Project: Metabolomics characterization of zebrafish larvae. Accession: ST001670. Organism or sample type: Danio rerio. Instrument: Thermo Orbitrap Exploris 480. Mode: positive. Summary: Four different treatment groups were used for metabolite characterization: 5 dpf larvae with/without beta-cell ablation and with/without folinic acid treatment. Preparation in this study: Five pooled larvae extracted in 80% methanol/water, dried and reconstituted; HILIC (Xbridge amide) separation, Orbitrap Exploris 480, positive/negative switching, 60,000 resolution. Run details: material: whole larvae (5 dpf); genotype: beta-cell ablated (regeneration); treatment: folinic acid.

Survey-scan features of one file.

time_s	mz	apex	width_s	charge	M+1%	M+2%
573	74.060	2.4e5	62	-	-	-
576	199.105	2.2e5	5	-	-	-
577	215.079	5.4e5	6	1	6	5
577	156.042	4.2e5	7	-	-	-
577	255.098	1.5e5	7	-	-	-
577	266.923	1.4e5	10	-	-	-
579	144.927	7.0e5	3	-	-	-
579	104.107	1.2e5	26	-	-	-
580	160.901	4.8e5	16	-	-	-
580	78.956	2.7e5	11	-	-	-
580	151.109	2.6e5	15	-	-	-
580	150.112	8.3e4	24	-	-	-
580	212.197	2.8e5	19	-	-	-
580	158.922	1.1e5	30	-	-	-
583	176.875	9.5e4	15	-	-	-
584	114.066	5.4e5	10	-	-	-
586	94.930	1.5e5	16	-	-	-
589	118.086	2.9e5	10	-	-	-
593	87.092	2.7e5	53	-	-	-
593	101.071	1.9e5	25	-	-	-
594	119.082	8.0e4	53	-	-	-
597	265.112	2.2e5	18	-	-	-
608	114.066	5.7e5	48	-	-	-
614	103.087	2.6e5	53	1	5	-
616	170.146	1.7e5	10	-	-	-
616	111.092	8.4e4	202	-	-	-
619	101.071	2.0e5	19	-	-	-
622	179.128	4.1e5	11	2	18	-
624	118.086	3.6e5	37	-	-	-
625	102.055	9.0e4	53	-	-	-
626	85.076	6.9e5	58	1	5	-
626	128.118	8.9e4	56	-	-	-
632	147.112	3.0e5	5	-	-	-
634	130.086	4.7e5	2	-	-	-
634	72.081	4.6e5	14	-	-	-
634	220.647	1.5e5	5	2	19	-
635	89.107	4.6e5	2	-	-	-
635	84.081	4.6e5	3	-	-	-
635	227.655	2.1e5	7	2	22	-
635	111.055	9.9e4	103	-	-	-
635	116.071	3.6e5	13	-	-	-
635	212.197	1.1e5	20	-	-	-
636	161.128	3.6e5	10	1	11	-
636	115.087	1.1e5	11	-	-	-
637	169.095	1.9e5	8	-	-	-
637	185.069	1.4e5	6	-	-	-
637	129.102	9.2e4	11	-	-	-
637	207.051	8.4e4	13	-	-	-
637	148.110	7.8e4	8	-	-	-
637	72.081	5.9e5	5	-	-	-
637	114.066	5.3e5	7	-	-	-
637	137.103	5.0e5	10	-	-	-
637	154.124	4.9e5	10	-	-	-
637	102.091	4.6e5	13	1	6	-
637	399.145	3.1e5	10	1	19	-
637	90.095	2.1e5	12	-	-	-
637	191.077	1.9e5	13	1	13	29
637	108.105	1.4e5	12	-	-	-
637	154.130	8.5e4	10	-	-	-
638	99.092	1.8e5	15	-	-	-
638	245.081	8.0e4	10	-	-	-
638	153.120	7.7e4	10	-	-	-
639	84.081	5.3e5	13	1	6	-
639	104.107	1.5e5	107	-	-	-
639	200.185	1.1e5	20	-	-	-
639	279.686	1.1e5	11	-	-	-
639	204.134	2.7e5	55	1	10	-
639	104.992	2.1e5	39	-	-	-
639	82.053	9.2e4	10	-	-	-
640	186.058	7.9e4	52	-	-	-
641	89.107	5.4e5	7	1	6	-
641	74.096	2.2e5	10	-	-	-
641	175.144	1.8e5	8	1	9	-
641	252.144	8.4e4	60	-	-	-
642	72.081	6.1e5	9	-	-	-
642	274.013	2.7e5	31	-	-	-
645	272.018	7.1e5	30	-	-	-
645	114.066	5.3e5	6	-	-	-
645	325.161	1.3e5	9	1	12	-
645	508.003	1.1e5	49	-	-	-
645	213.075	8.2e4	8	-	-	-
646	184.124	2.7e5	10	-	-	-
646	176.116	2.1e5	8	-	-	-
647	130.098	6.4e5	14	1	5	-
647	74.096	2.5e5	10	-	-	-
647	127.098	1.8e5	13	-	-	-
647	82.053	1.2e5	12	-	-	-
647	138.105	9.2e4	13	-	-	-
648	70.065	8.2e4	13	-	-	-
648	197.101	1.8e5	15	-	-	-
648	190.144	7.7e4	48	-	-	-
649	72.081	5.6e5	3	1	6	-
650	100.076	8.0e4	62	-	-	-
651	132.102	1.1e5	213	-	-	-
651	90.091	9.8e4	148	-	-	-
652	72.081	6.1e5	6	-	-	-
652	89.107	5.5e5	3	-	-	-
653	182.173	2.7e5	41	-	-	-
653	74.096	2.5e5	6	-	-	-
653	268.104	9.7e4	110	-	-	-
654	89.107	5.0e5	7	-	-	-
654	199.200	1.7e5	45	-	-	-
654	94.111	9.4e4	102	-	-	-
655	146.980	9.5e4	108	-	-	-
656	172.153	1.5e5	97	-	-	-
658	198.190	2.6e5	45	-	-	-
659	89.107	5.6e5	3	-	-	-
660	100.112	1.9e5	34	-	-	-
661	88.076	3.2e5	174	-	-	-
661	189.173	1.0e5	39	-	-	-
661	97.040	1.0e5	216	-	-	-
662	72.081	5.7e5	18	-	-	-
662	136.062	2.1e5	120	1	6	-
663	89.107	5.2e5	4	-	-	-
663	74.096	2.6e5	6	-	-	-
668	89.107	4.8e5	27	-	-	-
668	114.066	4.8e5	9	-	-	-
668	74.096	2.5e5	6	-	-	-
669	252.109	8.2e4	102	-	-	-
672	74.096	2.5e5	3	-	-	-
674	169.170	1.3e5	19	-	-	-
674	82.053	1.3e5	19	-	-	-
675	114.066	4.8e5	110	-	-	-
678	72.081	5.4e5	5	-	-	-
678	279.093	1.8e5	194	1	16	-
679	80.037	1.3e5	45	-	-	-
680	104.992	1.6e5	10	-	-	-
681	74.096	2.6e5	46	-	-	-
682	80.037	1.3e5	56	-	-	-
689	72.081	5.1e5	23	-	-	-
694	89.107	4.2e5	4	-	-	-
697	89.107	4.0e5	30	-	-	-
697	155.154	1.2e5	148	-	-	-
698	144.982	1.7e5	107	-	-	-
701	152.118	2.1e5	16	1	9	-
703	264.217	8.1e4	111	-	-	-
708	82.053	1.2e5	54	-	-	-
713	246.206	4.5e5	106	-	-	-
714	100.112	2.1e5	115	-	-	-
723	140.002	4.7e5	92	-	-	-
723	74.096	2.5e5	61	-	-	-
726	140.002	5.2e5	3	-	-	-
728	194.118	2.9e5	148	-	-	-
728	178.123	1.2e5	85	-	-	-
728	89.107	3.9e5	38	-	-	-
728	170.129	1.1e5	114	1	8	-
730	72.081	4.4e5	69	-	-	-
731	146.165	8.3e4	59	-	-	-
732	262.982	8.5e4	58	-	-	-
734	176.139	2.5e5	99	-	-	-
735	104.992	2.4e5	99	-	-	-
742	222.006	7.7e4	56	-	-	-
750	199.039	2.6e5	58	-	-	-
750	182.032	8.8e4	63	-	-	-
753	218.943	7.9e4	55	-	-	-
757	158.012	5.8e5	55	-	-	-
757	180.978	1.4e5	56	-	-	-
759	195.977	1.4e5	47	-	-	-
759	199.999	1.0e5	56	-	-	-
763	151.097	9.2e4	142	-	-	-
764	204.089	1.0e5	144	-	-	-
767	200.023	3.9e5	44	1	8	-
768	176.023	1.0e5	45	-	-	-
770	123.055	1.4e5	67	-	-	-
770	195.123	1.4e5	145	1	10	-
771	203.086	5.5e5	145	-	-	-
771	163.133	1.6e5	59	-	-	-
773	199.001	1.1e5	58	-	-	-
775	268.999	2.1e5	51	-	-	-
775	284.972	1.8e5	51	-	-	-
775	186.995	1.8e5	102	-	-	-
775	202.969	1.2e5	104	-	-	-
775	179.035	1.1e5	55	-	-	-
775	300.946	9.7e4	48	-	-	-
776	183.061	5.7e5	33	1	12	-
776	202.057	1.2e5	24	-	-	-
776	156.042	1.0e5	148	-	-	-
777	170.081	2.5e5	39	-	-	-
778	152.057	1.4e5	27	-	-	-
778	160.045	1.2e5	24	1	14	-
778	184.045	4.3e5	22	1	10	-
778	114.091	1.2e5	102	-	-	-
778	135.102	1.2e5	44	-	-	-
778	225.072	1.0e5	22	1	14	18
778	182.066	7.8e4	27	-	-	-
779	142.035	4.6e5	26	1	12	-
779	124.024	2.1e5	24	1	13	15
779	84.044	8.2e4	36	-	-	-
779	185.059	8.2e4	34	-	-	-
795	128.904	9.4e4	15	-	-	-
802	128.904	9.4e4	35	-	-	-
821	130.905	7.7e4	35	-	-	-
832	124.087	8.6e4	3	-	-	-
849	128.904	9.4e4	15	-	-	-
856	128.904	9.9e4	16	-	-	-
884	130.905	8.2e4	85	-	-	-
886	128.904	9.8e4	81	-	-	-
968	128.904	7.7e4	22	-	-	-
994	128.904	8.5e4	28	-	-	-
